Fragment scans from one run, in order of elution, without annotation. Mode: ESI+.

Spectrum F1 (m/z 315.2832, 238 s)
103.0769:0.057 | 105.0356:0.088 | 127.1478:0.044 | 139.1100:0.046 | 149.0611:0.236 | 150.0613:0.126 | 156.1452:0.049 | 175.1441:0.057
212.2002:1.000 | 213.2034:0.227 | 214.2167:0.049 | 239.0924:0.053 | 244.0799:0.060 | 281.1768:0.051

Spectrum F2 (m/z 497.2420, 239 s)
111.0461:0.201 | 155.0689:0.154 | 176.0540:0.136 | 193.0617:0.140 | 217.1064:1.000 | 218.1127:0.179 | 219.0769:0.308 | 261.1111:0.695
262.1081:0.140 | 281.1132:0.936 | 323.1690:0.262 | 373.1360:0.158 | 391.1478:0.262 | 435.1710:0.294

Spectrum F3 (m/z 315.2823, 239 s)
105.0328:0.131 | 149.0285:0.060 | 149.0589:0.409 | 150.0610:0.165 | 166.0690:0.054 | 212.2006:1.000 | 213.2030:0.142 | 214.2108:0.054
215.0205:0.054 | 263.0722:0.054 | 263.2334:0.057 | 269.1238:0.077 | 294.8065:0.065 | 298.1992:0.057

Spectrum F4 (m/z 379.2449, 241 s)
117.0014:0.319 | 139.0491:0.362 | 151.0987:0.406 | 209.1575:0.406 | 215.0233:0.362 | 258.1024:1.000 | 259.1039:0.333 | 263.0786:0.348
281.0801:0.333 | 323.0853:0.536 | 352.0606:0.478 | 358.0828:0.623 | 377.2014:0.754 | 377.2361:0.739

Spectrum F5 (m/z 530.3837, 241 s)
103.0750:1.000 | 139.0537:0.458 | 147.1044:0.932 | 148.1029:0.407 | 176.0372:0.424 | 261.1072:0.831 | 267.0860:0.424 | 279.1834:0.492
290.1417:0.424 | 367.6606:0.407 | 471.3524:0.407 | 475.2928:0.424 | 476.3033:0.474 | 481.3324:0.492

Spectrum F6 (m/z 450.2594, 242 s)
111.0440:0.082 | 155.0705:0.106 | 433.2076:1.000 | 434.2096:0.211 | 435.2104:0.076

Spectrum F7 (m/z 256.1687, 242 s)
93.0684:0.041 | 105.0330:0.155 | 149.1330:0.041 | 163.0755:1.000 | 164.0785:0.124

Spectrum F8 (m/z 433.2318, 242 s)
101.0596:0.102 | 111.0437:0.414 | 113.0595:0.193 | 127.0773:0.113 | 137.0614:0.074 | 155.0701:1.000 | 156.0718:0.079 | 173.0787:0.187
213.1106:0.074 | 217.1081:0.270 | 261.1317:0.099 | 345.1538:0.114 | 389.1820:0.492 | 390.1851:0.130

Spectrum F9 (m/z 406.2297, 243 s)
111.0478:0.108 | 112.0487:0.052 | 113.0574:0.108 | 127.0726:0.084 | 127.0918:0.052 | 131.1059:0.052 | 137.0588:0.084 | 139.0468:0.052
155.0697:0.112 | 173.0815:0.061 | 327.1420:0.052 | 346.1526:0.052 | 389.1793:1.000 | 390.1848:0.117

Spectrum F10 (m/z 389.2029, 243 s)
111.0416:0.167 | 149.0228:0.110 | 155.0692:1.000 | 171.1027:0.151 | 173.0790:0.257 | 173.1162:0.102 | 181.0661:0.106 | 183.1329:0.147
184.1396:0.102 | 217.1066:0.249 | 236.0771:0.102 | 261.1345:0.383 | 345.1558:0.269 | 387.1466:0.122

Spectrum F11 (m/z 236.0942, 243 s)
95.0893:0.079 | 100.9908:0.149 | 105.0354:0.429 | 111.0441:0.111 | 113.0582:0.136 | 141.0213:0.184 | 145.0139:0.171 | 146.0967:0.089
155.0699:0.213 | 163.0278:0.200 | 163.0753:1.000 | 181.0417:0.092 | 214.0867:0.194 | 223.0709:0.083

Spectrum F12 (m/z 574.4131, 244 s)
91.0559:0.324 | 103.0769:0.750 | 133.0892:0.353 | 141.1122:0.544 | 143.1059:0.382 | 147.1003:0.353 | 148.1053:0.338 | 191.1356:0.368
205.0176:0.368 | 217.1071:0.338 | 225.1066:0.382 | 244.0696:1.000 | 337.1034:0.823 | 442.2195:0.353

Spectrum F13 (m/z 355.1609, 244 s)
112.9765:0.042 | 145.0153:0.062 | 155.0699:0.066 | 236.0809:1.000 | 238.0819:0.069 | 273.0652:0.163 | 316.1953:0.042

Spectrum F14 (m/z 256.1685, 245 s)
105.0337:0.221 | 117.0906:0.095 | 163.0752:1.000 | 164.0787:0.151 | 239.1272:0.058

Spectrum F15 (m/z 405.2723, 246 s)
92.0623:0.086 | 125.0947:0.089 | 171.1015:0.191 | 189.1131:0.168 | 217.1449:0.627 | 218.1449:0.132 | 227.1268:0.244 | 228.1299:0.231
245.1379:0.954 | 246.1425:0.125 | 369.2291:0.244 | 370.2273:0.092 | 387.2389:1.000 | 388.2393:0.195

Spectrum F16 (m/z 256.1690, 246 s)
105.0337:0.315 | 117.0910:0.139 | 123.0419:0.042 | 163.0754:1.000 | 164.0792:0.128 | 239.1275:0.058

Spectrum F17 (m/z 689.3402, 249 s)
97.0633:0.667 | 105.0692:0.750 | 117.0724:0.722 | 128.0708:0.806 | 140.0989:0.694 | 149.0923:1.000 | 177.0966:0.806 | 280.1709:0.694
294.1787:0.694 | 349.1962:0.750 | 440.5237:0.694 | 615.3717:0.722 | 633.3547:0.694 | 656.9517:0.694

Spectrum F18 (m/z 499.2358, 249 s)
137.0588:0.207 | 199.0747:0.135 | 211.1837:0.130 | 259.0471:0.124 | 259.0901:0.238 | 261.1097:1.000 | 262.1121:0.166 | 317.0125:0.155
319.1115:0.130 | 455.1799:0.135 | 480.2617:0.130 | 484.2703:0.135 | 496.2653:0.145 | 497.2354:0.150

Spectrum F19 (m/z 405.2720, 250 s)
105.0686:0.046 | 107.0851:0.042 | 125.0953:0.046 | 171.1001:0.094 | 189.1130:0.116 | 217.1465:0.230 | 227.1268:0.175 | 245.1378:0.413
246.1406:0.052 | 293.2089:0.042 | 369.2271:0.238 | 370.2274:0.052 | 387.2377:1.000 | 388.2421:0.241

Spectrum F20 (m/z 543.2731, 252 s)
175.0232:0.590 | 198.1138:0.641 | 206.0980:0.667 | 261.1161:0.795 | 282.1177:0.615 | 285.1681:0.897 | 336.1972:0.590 | 413.8866:0.590
429.0862:0.590 | 457.9645:0.590 | 480.4800:0.692 | 489.4885:0.641 | 507.5057:0.923 | 508.0048:1.000

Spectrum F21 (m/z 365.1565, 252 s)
95.0893:0.500 | 105.0340:0.542 | 111.0282:0.396 | 161.1383:0.417 | 170.9726:0.417 | 249.1032:0.417 | 279.2034:0.417 | 280.8702:0.479
319.1578:0.521 | 323.0660:0.459 | 327.1167:0.417 | 349.0214:0.479 | 363.1782:0.646 | 363.2139:1.000

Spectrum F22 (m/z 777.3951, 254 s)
105.0666:0.730 | 125.0625:1.000 | 155.0897:0.649 | 167.1030:0.703 | 260.1651:0.838 | 262.1464:0.730 | 272.1618:0.676 | 324.8658:0.838
369.2327:0.757 | 489.1540:0.703 | 537.3209:0.676 | 559.1665:0.703 | 561.6562:0.703 | 568.3242:0.757

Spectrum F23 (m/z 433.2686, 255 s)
171.1025:0.174 | 181.0473:0.079 | 189.1101:0.106 | 227.1291:0.691 | 228.1325:0.068 | 235.1320:0.071 | 245.1389:1.000 | 246.1420:0.108
247.1445:0.075 | 272.1294:0.062 | 397.2208:0.278 | 398.2283:0.100 | 415.2320:0.660 | 416.2361:0.089

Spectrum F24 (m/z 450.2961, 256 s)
143.1106:0.074 | 171.1007:0.106 | 184.1853:0.094 | 213.1094:0.074 | 227.1266:0.466 | 228.1299:0.123 | 245.1386:1.000 | 246.1402:0.151
315.1002:0.077 | 397.2238:0.303 | 415.2349:0.700 | 417.2319:0.120 | 433.2081:0.143 | 434.2136:0.086

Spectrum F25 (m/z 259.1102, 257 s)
101.0623:0.253 | 131.1080:0.320 | 139.1123:0.293 | 164.0740:0.280 | 165.1274:0.280 | 207.0752:0.267 | 211.0190:0.267 | 221.1508:0.307
225.1393:0.253 | 233.2142:0.333 | 253.0725:0.253 | 257.2462:1.000 | 257.2721:0.200

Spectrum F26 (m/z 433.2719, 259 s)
111.0826:0.046 | 125.0966:0.067 | 143.0869:0.046 | 155.1035:0.055 | 227.1276:1.000 | 228.1321:0.084 | 245.1378:0.661 | 246.1433:0.131
261.1057:0.053 | 397.2202:0.352 | 413.2401:0.047 | 415.2322:0.863 | 416.2347:0.410 | 417.2374:0.093

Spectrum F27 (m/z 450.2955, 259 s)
97.1023:0.099 | 171.0988:0.083 | 189.1083:0.112 | 227.1276:0.675 | 228.1317:0.062 | 245.1369:0.516 | 246.1397:0.058 | 294.1413:0.056
397.2211:0.242 | 398.2263:0.174 | 415.2332:1.000 | 416.2379:0.281 | 417.2426:0.068 | 433.2071:0.097

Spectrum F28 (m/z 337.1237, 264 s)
106.0368:0.314 | 131.9792:0.357 | 135.1129:0.286 | 149.0990:0.557 | 151.0963:0.529 | 152.1073:0.343 | 155.0714:0.314 | 174.9127:0.328
204.1333:0.343 | 211.0394:0.314 | 258.1457:0.357 | 335.1310:0.314 | 335.1844:1.000 | 335.2185:0.414

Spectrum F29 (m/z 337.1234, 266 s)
109.0324:0.396 | 155.0688:0.458 | 161.0979:0.438 | 167.1134:0.438 | 207.1439:0.417 | 216.0918:0.521 | 230.0673:0.417 | 237.1320:0.521
257.0957:0.417 | 260.1555:0.479 | 265.1594:0.417 | 319.2062:0.458 | 335.1297:0.417 | 335.1824:1.000

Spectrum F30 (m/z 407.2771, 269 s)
93.0438:0.258 | 105.0340:0.247 | 111.9854:0.258 | 121.0392:0.708 | 129.0514:0.292 | 139.0511:1.000 | 215.1278:0.281 | 223.1658:0.247
251.1375:0.315 | 347.2222:0.247 | 356.2116:0.247 | 367.1794:0.258 | 371.2487:0.640 | 405.2193:0.360

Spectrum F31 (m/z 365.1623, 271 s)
95.0563:0.588 | 109.1030:0.647 | 123.0827:0.735 | 133.1006:1.000 | 209.0971:0.618 | 219.2097:0.647 | 235.1950:0.618 | 250.1806:0.559
300.1145:0.588 | 348.2563:0.883 | 362.2596:0.559 | 363.1790:0.441 | 363.2110:0.530

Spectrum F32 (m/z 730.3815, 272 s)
111.0456:0.336 | 155.0694:0.655 | 201.0629:0.286 | 217.1097:0.462 | 219.0775:1.000 | 287.1153:0.260 | 295.8589:0.260 | 323.1751:0.319
433.2091:0.302 | 434.2129:0.235 | 477.2218:0.244 | 565.8483:0.260 | 713.3127:0.882 | 714.3167:0.521

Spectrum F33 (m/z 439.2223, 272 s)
91.0559:0.704 | 115.0740:0.852 | 165.0662:1.000 | 193.1225:0.704 | 245.1402:0.741 | 278.0551:0.926 | 323.9600:0.852 | 367.2299:0.778
387.2149:0.704 | 405.2614:0.667 | 419.3160:0.778 | 429.7000:0.778 | 435.2485:0.741 | 436.2658:0.778

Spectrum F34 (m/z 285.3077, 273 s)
125.0986:0.076 | 141.0914:0.069 | 141.9570:0.066 | 143.1130:0.082 | 146.1158:0.069 | 167.1416:0.073 | 207.0895:0.073 | 211.0162:0.082
240.2319:1.000 | 241.2343:0.236 | 249.1471:0.066 | 265.2422:0.079 | 277.1507:0.088 | 283.1471:0.100

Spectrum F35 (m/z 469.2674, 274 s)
139.0748:0.561 | 150.0618:0.561 | 181.1356:0.658 | 211.1346:0.512 | 233.0715:0.537 | 242.0465:0.707 | 249.1910:0.537 | 298.2231:0.488
407.1384:0.439 | 409.4130:0.683 | 413.1848:0.439 | 415.2776:0.756 | 451.2312:0.610 | 467.2644:1.000

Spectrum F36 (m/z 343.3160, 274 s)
163.0755:0.101 | 240.2325:1.000 | 241.2353:0.241

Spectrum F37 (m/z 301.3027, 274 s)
240.2318:1.000 | 241.2381:0.230 | 260.1160:0.053

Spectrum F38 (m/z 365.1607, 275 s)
121.0312:0.192 | 126.0518:0.192 | 136.0713:0.202 | 162.1012:0.232 | 193.0561:0.222 | 242.2383:0.222 | 257.2455:0.232 | 262.2145:1.000
263.2195:0.222 | 264.2157:0.182 | 307.2740:0.748 | 308.2804:0.313 | 321.2834:0.172 | 363.2413:0.202

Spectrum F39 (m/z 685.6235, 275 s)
240.2324:1.000 | 241.2360:0.169 | 343.2962:0.946 | 344.2972:0.201 | 345.2990:0.053

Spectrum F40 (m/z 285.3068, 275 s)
106.0877:0.104 | 113.0970:0.116 | 121.0990:0.121 | 125.1003:0.110 | 149.1305:0.127 | 209.1891:0.116 | 224.2334:0.121 | 235.0913:0.116
239.1662:0.116 | 240.2317:1.000 | 241.2366:0.277 | 266.2258:0.121 | 283.1104:0.116

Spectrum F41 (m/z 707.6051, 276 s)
111.0889:0.065 | 126.0531:0.151 | 240.2314:0.315 | 241.2346:0.083 | 243.1521:0.078 | 262.2145:0.307 | 263.2173:0.083 | 307.2721:0.281
308.2723:0.161 | 343.2935:0.096 | 365.1387:0.089 | 365.2775:1.000 | 366.1351:0.086 | 366.2791:0.219

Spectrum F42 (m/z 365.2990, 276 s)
107.0465:0.083 | 126.0534:0.224 | 165.0457:0.101 | 200.1365:0.090 | 201.1136:0.094 | 240.2306:0.253 | 241.2399:0.087 | 262.2125:1.000
263.2171:0.116 | 307.2716:0.610 | 308.2735:0.076 | 335.6760:0.076 | 348.2084:0.079 | 363.2101:0.079

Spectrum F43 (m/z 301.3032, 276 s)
121.1042:0.071 | 127.1119:0.057 | 141.0925:0.064 | 168.1069:0.051 | 173.0769:0.055 | 185.9352:0.062 | 195.1752:0.053 | 222.1009:0.069
227.1245:0.062 | 240.2329:1.000 | 241.2364:0.262 | 242.2369:0.094 | 254.2505:0.055 | 284.2723:0.053

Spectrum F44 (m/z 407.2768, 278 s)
121.0348:0.291 | 139.0498:1.000 | 199.1224:0.159 | 207.0666:0.159 | 261.1987:0.152 | 287.2365:0.152 | 327.2209:0.139 | 343.2179:0.159
383.7212:0.172 | 385.1479:0.146 | 387.1834:0.172 | 387.2319:0.172 | 405.2271:0.139 | 405.2526:0.185

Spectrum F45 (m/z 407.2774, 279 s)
121.0377:0.562 | 125.0602:0.275 | 139.0488:1.000 | 139.0794:0.463 | 157.1006:0.275 | 161.8886:0.287 | 201.1276:0.275 | 207.0666:0.275
267.1313:0.325 | 293.9025:0.262 | 313.1340:0.287 | 371.2717:0.262 | 405.2118:0.275 | 405.2620:0.813

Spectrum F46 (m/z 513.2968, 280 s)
117.0724:0.724 | 127.1141:0.758 | 165.1274:0.793 | 173.0978:0.828 | 202.1186:0.931 | 215.0059:0.758 | 261.1055:1.000 | 296.2077:0.896
305.1363:0.724 | 310.2068:0.724 | 331.2395:0.793 | 462.3357:0.758 | 475.2632:0.965 | 493.4771:0.828

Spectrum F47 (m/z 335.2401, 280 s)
115.9671:0.411 | 128.0235:0.375 | 166.0766:0.357 | 175.1493:0.357 | 183.0296:0.429 | 187.0756:0.500 | 193.1252:0.357 | 225.0051:0.375
257.1052:0.357 | 261.1376:0.357 | 297.1494:0.482 | 316.2814:0.750 | 317.2071:1.000 | 333.2093:0.518

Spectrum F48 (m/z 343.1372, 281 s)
105.0336:0.308 | 153.0179:0.374 | 163.0757:0.682 | 165.0644:0.205 | 240.2314:1.000 | 241.2363:0.190 | 256.0714:0.210 | 266.0551:0.210
284.0666:0.246 | 285.0713:0.333 | 310.9496:0.272 | 313.0694:0.313 | 327.0862:0.200 | 328.1032:0.277

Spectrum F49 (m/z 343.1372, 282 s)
105.0333:0.357 | 153.0175:0.188 | 163.0746:1.000 | 164.0798:0.303 | 165.0815:0.159 | 240.0710:0.141 | 240.2333:0.975 | 241.2338:0.245
256.0736:0.267 | 282.0883:0.134 | 285.0776:0.289 | 310.0791:0.141 | 313.0815:0.184 | 328.0900:0.285

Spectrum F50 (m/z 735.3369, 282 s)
113.0589:0.426 | 131.0478:0.426 | 217.1033:0.426 | 281.1911:0.463 | 287.0344:0.482 | 327.1345:0.482 | 447.2843:0.426 | 480.2947:0.482
501.2808:0.445 | 691.3115:1.000 | 692.3058:0.704 | 693.3107:0.482 | 715.3197:0.556 | 731.3317:0.537

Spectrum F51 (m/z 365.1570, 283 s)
122.0921:1.000 | 135.0805:0.793 | 149.0261:0.828 | 161.0935:0.725 | 163.0798:0.725 | 177.0886:0.759 | 201.0262:0.690 | 239.2369:0.655
241.1102:0.655 | 289.0995:0.725 | 304.7023:0.793 | 311.1845:0.690 | 349.2024:0.828 | 361.2802:0.655

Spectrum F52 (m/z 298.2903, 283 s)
97.0614:0.095 | 111.0491:0.095 | 169.1577:0.095 | 239.1139:0.088 | 239.2345:0.195 | 243.1149:0.092 | 257.2480:0.626 | 258.2487:0.145
263.2493:0.095 | 269.2641:0.134 | 275.2563:0.328 | 276.2645:0.252 | 280.2633:1.000 | 281.2685:0.256

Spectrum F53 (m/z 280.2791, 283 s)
103.0527:0.445 | 112.0781:0.511 | 120.0773:0.644 | 122.0592:0.445 | 125.0803:0.445 | 135.0875:0.445 | 136.1177:0.489 | 201.1277:0.689
213.9229:0.489 | 243.1707:0.511 | 250.2550:0.578 | 262.2512:0.822 | 278.1811:0.867 | 278.2478:1.000

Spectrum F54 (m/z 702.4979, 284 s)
280.2641:0.119 | 281.2622:0.047 | 298.2747:0.230 | 299.2856:0.044 | 316.2838:1.000 | 317.2865:0.208 | 318.2883:0.046

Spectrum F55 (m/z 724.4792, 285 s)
97.0653:0.093 | 121.0640:0.149 | 159.0754:0.076 | 187.1517:0.076 | 280.2639:0.090 | 298.2814:0.080 | 311.2160:0.090 | 335.1479:0.086
341.2171:0.080 | 407.2515:0.090 | 409.1600:1.000 | 410.1633:0.284 | 433.2927:0.086 | 602.2688:0.100

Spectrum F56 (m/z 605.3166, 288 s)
111.0424:0.360 | 127.0759:0.202 | 129.0897:0.219 | 147.0786:0.228 | 150.0617:0.193 | 155.0694:1.000 | 156.0705:0.211 | 166.0970:0.246
217.1050:0.404 | 235.0697:0.202 | 389.1847:0.202 | 503.7940:0.211 | 569.3365:0.246 | 585.3317:0.211

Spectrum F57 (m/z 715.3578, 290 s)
113.0588:0.585 | 169.0955:0.561 | 199.0998:0.585 | 273.0386:0.585 | 283.1169:0.536 | 288.2883:0.780 | 369.1218:0.536 | 393.1130:0.585
401.2554:0.610 | 433.1400:1.000 | 436.2234:0.536 | 491.2975:0.683 | 536.2014:0.561 | 711.6583:0.561

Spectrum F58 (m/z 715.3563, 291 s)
125.0602:0.605 | 258.0943:0.658 | 295.1806:0.631 | 321.8412:0.684 | 331.1960:0.658 | 421.2396:0.737 | 467.1187:0.631 | 475.7564:1.000
521.2847:0.763 | 544.6455:0.684 | 589.5919:0.684 | 622.2211:0.868 | 647.0673:0.631 | 695.3431:0.631

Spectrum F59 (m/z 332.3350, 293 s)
105.0322:0.125 | 120.0663:0.091 | 149.0591:1.000 | 150.0622:0.286 | 155.1075:0.083 | 159.0779:0.091 | 250.1051:0.108 | 261.2340:0.091
270.2782:0.208 | 279.2383:0.108 | 315.2132:0.091 | 316.1492:0.129 | 316.2862:0.282 | 326.1248:0.087

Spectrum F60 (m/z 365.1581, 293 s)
99.0478:0.431 | 109.1008:0.412 | 110.0691:1.000 | 133.1006:0.471 | 156.0771:0.549 | 179.1077:0.392 | 305.0147:0.392 | 320.2418:0.392
320.2737:0.333 | 324.1567:0.431 | 334.1187:0.412 | 348.2491:0.372 | 363.2096:0.372

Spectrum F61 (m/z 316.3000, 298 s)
105.0341:0.158 | 106.0368:0.116 | 106.0716:0.129 | 109.1029:0.129 | 149.0606:0.465 | 153.1289:0.149 | 189.1060:0.166 | 237.2177:0.154
254.2476:0.232 | 276.1519:0.166 | 280.2636:1.000 | 281.2688:0.228 | 298.2729:0.780 | 299.2816:0.232

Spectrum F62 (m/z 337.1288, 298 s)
109.0655:0.633 | 175.1519:0.800 | 214.0245:0.767 | 227.1664:0.633 | 238.1586:0.667 | 241.1009:0.733 | 248.0217:0.667 | 301.1658:0.767
302.1395:0.667 | 317.2141:0.733 | 319.1911:0.533 | 335.1795:1.000 | 335.2207:0.600

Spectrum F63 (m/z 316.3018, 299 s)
133.0983:0.154 | 149.0593:1.000 | 150.0618:0.148 | 155.1035:0.222 | 184.2393:0.179 | 224.1351:0.148 | 233.2202:0.148 | 254.2459:0.531
255.2667:0.154 | 268.2683:0.160 | 273.8540:0.160 | 280.2650:0.716 | 298.2721:0.611 | 299.2749:0.241

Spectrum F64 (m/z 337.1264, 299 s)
93.0703:0.606 | 163.0747:0.576 | 178.0742:0.727 | 195.1168:0.667 | 209.0741:0.758 | 222.0979:0.758 | 223.1450:0.667 | 254.0603:0.697
335.1346:0.546 | 335.1792:0.546 | 335.2205:1.000

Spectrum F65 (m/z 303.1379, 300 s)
105.0320:0.475 | 149.0588:0.450 | 151.0425:0.600 | 199.1533:0.575 | 263.9016:1.000 | 266.2159:0.475 | 283.0736:0.600 | 285.2823:0.475
286.2787:0.375

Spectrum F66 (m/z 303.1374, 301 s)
113.0949:0.687 | 120.0904:0.781 | 129.0876:0.750 | 164.0791:0.687 | 194.0381:0.813 | 233.1839:0.656 | 245.1434:0.656 | 254.1745:0.969
265.2242:0.937 | 280.9268:0.781 | 285.2708:0.687 | 301.1073:0.750 | 301.1451:1.000 | 301.1806:0.625

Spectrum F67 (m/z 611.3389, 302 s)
159.1105:0.460 | 177.0569:0.460 | 186.1440:0.500 | 229.0942:0.440 | 235.2162:0.540 | 237.1013:0.440 | 255.1293:0.500 | 261.1151:0.440
282.1176:0.480 | 318.1816:0.440 | 351.1341:0.500 | 609.2760:0.520 | 609.3135:1.000 | 609.3551:0.700

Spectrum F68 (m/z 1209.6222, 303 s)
131.0876:0.784 | 217.1042:0.595 | 273.1308:0.649 | 301.1729:0.514 | 349.2071:0.595 | 365.1277:1.000 | 421.1949:0.649 | 473.2016:0.784
505.3086:0.595 | 580.9683:0.541 | 673.3772:0.541 | 691.3492:0.568 | 762.4751:0.595 | 1041.7749:0.541

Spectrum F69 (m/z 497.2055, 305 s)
105.0400:0.489 | 193.1610:0.489 | 212.1700:0.468 | 214.1118:0.511 | 261.1102:1.000 | 339.6836:0.489 | 341.6945:0.468 | 358.1540:0.638
403.1453:0.468 | 437.2139:0.468 | 463.3093:0.532 | 477.3086:0.574 | 494.3313:0.553 | 495.2842:0.468

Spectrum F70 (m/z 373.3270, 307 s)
107.0854:0.071 | 107.9698:0.086 | 137.0516:0.079 | 139.1098:0.082 | 163.1177:0.082 | 177.0911:0.068 | 201.8641:0.071 | 207.1723:0.071
236.1225:0.075 | 254.2478:1.000 | 255.2458:0.146 | 297.0361:0.086 | 321.1922:0.089 | 327.2951:0.096

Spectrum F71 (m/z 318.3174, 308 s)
105.0319:0.253 | 131.0835:0.153 | 149.0634:0.240 | 150.0631:0.147 | 179.1397:0.147 | 199.0693:0.147 | 235.2052:0.167 | 259.9759:0.153
282.2809:0.554 | 284.2924:0.207 | 300.2891:1.000 | 301.2928:0.313 | 316.2848:0.160 | 316.3186:0.393

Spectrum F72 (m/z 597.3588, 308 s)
99.0814:0.703 | 123.0783:0.567 | 125.0934:0.567 | 212.1093:0.703 | 213.0397:0.648 | 221.2218:0.594 | 249.0855:0.703 | 265.1820:0.648
271.1956:0.594 | 297.1460:0.784 | 299.1749:0.703 | 410.2059:0.622 | 579.3638:0.675 | 595.3440:1.000

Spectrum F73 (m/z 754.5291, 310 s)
152.1098:0.046 | 187.1057:0.048 | 208.1390:0.048 | 268.2701:0.111 | 324.6834:0.055 | 338.2309:0.073 | 387.2307:0.057 | 415.2046:0.103
437.1941:1.000 | 438.1944:0.398 | 439.2015:0.123 | 455.2245:0.046 | 561.0914:0.048 | 751.4625:0.081

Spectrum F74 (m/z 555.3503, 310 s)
119.0825:0.131 | 123.0828:0.120 | 135.0804:0.084 | 141.1129:1.000 | 142.1214:0.098 | 188.1187:0.084 | 191.1522:0.091 | 218.9361:0.098
227.1258:0.113 | 399.2353:0.098 | 434.1875:0.127 | 456.2346:0.156 | 499.1695:0.102 | 555.3478:0.156

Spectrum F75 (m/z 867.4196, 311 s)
119.0795:0.056 | 268.2603:0.056 | 352.7196:0.041 | 393.3051:0.061 | 437.1927:0.104 | 453.1674:1.000 | 454.1689:0.318 | 455.1690:0.126
455.2841:0.053 | 621.0023:0.044 | 695.4225:0.044 | 761.0707:0.041

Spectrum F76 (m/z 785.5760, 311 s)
268.2638:1.000 | 269.2669:0.152 | 371.3273:0.884 | 372.3299:0.178

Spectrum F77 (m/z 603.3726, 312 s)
125.0953:0.171 | 171.1055:0.094 | 227.1270:0.506 | 379.2106:0.079 | 397.2215:0.394 | 398.2239:0.101 | 415.2324:1.000 | 416.2376:0.213
550.3110:0.090 | 567.3148:0.575 | 568.3215:0.161 | 569.3190:0.078 | 585.3270:0.426 | 586.3317:0.159

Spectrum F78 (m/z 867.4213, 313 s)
105.0686:0.062 | 117.0682:0.062 | 205.0955:0.079 | 245.1456:0.079 | 277.0945:0.073 | 283.2242:0.065 | 285.1648:0.079 | 437.1927:0.087
453.1681:1.000 | 454.1721:0.211 | 455.1700:0.152 | 456.1678:0.093 | 626.8024:0.065 | 728.3565:0.065

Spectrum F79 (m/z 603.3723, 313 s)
97.1000:0.109 | 125.0956:0.197 | 126.1008:0.104 | 227.1276:0.415 | 365.1354:0.163 | 397.2211:0.637 | 415.2325:1.000 | 416.2360:0.357
550.3064:0.228 | 567.3159:0.466 | 568.3241:0.218 | 569.3265:0.179 | 585.3281:0.438 | 586.3273:0.352

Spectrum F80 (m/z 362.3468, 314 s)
97.1025:0.158 | 105.0336:0.386 | 120.0664:0.150 | 163.0752:1.000 | 164.0735:0.173 | 201.1418:0.165 | 265.1400:0.158 | 279.2698:0.165
308.3031:0.362 | 326.3063:0.299 | 327.3252:0.252 | 342.2868:0.205 | 344.3153:0.937 | 345.3174:0.496

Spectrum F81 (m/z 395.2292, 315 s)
105.0328:0.240 | 110.1041:0.047 | 123.0426:0.047 | 126.0583:0.045 | 129.0717:0.047 | 177.0910:1.000 | 178.0930:0.118 | 183.1050:0.054
201.1115:0.040 | 273.1698:0.096 | 321.1534:0.056 | 353.1899:0.044 | 377.1957:0.052 | 377.2797:0.040

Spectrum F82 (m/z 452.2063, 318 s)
155.0694:1.000 | 163.0279:0.294 | 217.1047:0.248 | 251.0820:0.987 | 252.0835:0.255 | 255.0552:0.340 | 259.0768:0.235 | 273.0636:0.719
291.0738:0.275 | 361.1176:0.399 | 444.2004:0.556 | 444.6918:0.268 | 445.1941:0.307 | 449.9287:0.209

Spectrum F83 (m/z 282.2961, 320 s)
105.0666:0.826 | 111.1120:0.869 | 165.0917:1.000 | 165.1647:0.869 | 219.1008:0.913 | 243.2298:0.609 | 246.1561:0.913 | 252.2711:0.609
258.8969:0.956 | 264.2715:0.739 | 266.2711:0.913 | 280.2541:0.826

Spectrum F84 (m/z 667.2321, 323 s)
353.0786:1.000 | 354.0811:0.259 | 355.0785:0.128 | 481.2670:0.042

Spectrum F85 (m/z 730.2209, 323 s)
105.0336:0.189 | 149.0598:0.273 | 149.0941:0.084 | 160.9939:0.128 | 178.9980:0.205 | 197.0092:0.091 | 320.1459:0.081 | 392.0891:0.084
416.0648:0.673 | 417.0666:0.215 | 419.2365:0.128 | 434.0737:1.000 | 435.0795:0.266 | 570.7870:0.084

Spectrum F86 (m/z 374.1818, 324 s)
105.0336:0.247 | 106.0370:0.069 | 149.0600:1.000 | 150.0624:0.120

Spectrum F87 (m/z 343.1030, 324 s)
105.0336:0.542 | 107.0362:0.114 | 125.0975:0.108 | 149.0582:0.610 | 150.0613:0.100 | 151.1110:0.108 | 163.0761:1.000 | 164.0775:0.176
265.0051:0.097 | 267.0151:0.328 | 283.0267:0.205 | 285.0254:0.235 | 341.0849:0.284 | 341.1164:0.094

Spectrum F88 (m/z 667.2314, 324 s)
105.0320:0.091 | 184.0786:0.087 | 193.1171:0.094 | 229.0814:0.094 | 273.1835:0.094 | 275.0564:0.087 | 299.0823:0.091 | 337.1007:0.161
353.0790:1.000 | 354.0820:0.343 | 355.0831:0.252 | 447.5412:0.091 | 598.2216:0.091 | 665.2776:0.114

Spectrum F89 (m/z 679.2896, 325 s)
189.1262:0.088 | 209.1174:0.088 | 237.0250:0.088 | 237.1475:0.092 | 243.0902:0.088 | 337.1069:0.641 | 338.1095:0.153 | 365.1344:1.000
366.1399:0.389 | 367.1495:0.092 | 470.3345:0.080 | 519.4304:0.080 | 605.5624:0.080 | 621.6862:0.084

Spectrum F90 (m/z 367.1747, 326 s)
165.0867:0.064 | 205.1231:0.067 | 215.0673:0.074 | 217.1981:0.077 | 235.0965:0.252 | 241.9879:0.074 | 243.0964:0.067 | 249.1064:0.070
257.2298:0.070 | 293.2079:0.064 | 300.0837:0.070 | 305.2442:0.074 | 312.1921:0.067 | 365.1361:1.000

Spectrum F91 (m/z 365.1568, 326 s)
109.1010:0.438 | 122.0022:0.479 | 129.0515:0.438 | 205.1544:0.458 | 217.1922:0.625 | 231.1151:0.458 | 250.1053:0.563 | 251.0747:0.542
265.1888:0.584 | 323.1660:0.521 | 347.2114:0.458 | 349.1590:0.479 | 363.1506:1.000 | 363.2546:0.458

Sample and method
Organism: Homo sapiens
MS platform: maXis
Study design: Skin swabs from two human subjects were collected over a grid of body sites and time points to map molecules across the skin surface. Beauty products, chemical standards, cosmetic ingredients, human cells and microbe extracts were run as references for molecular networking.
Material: skin swab
Dataset: Topobiographical molecular analysis of human skin
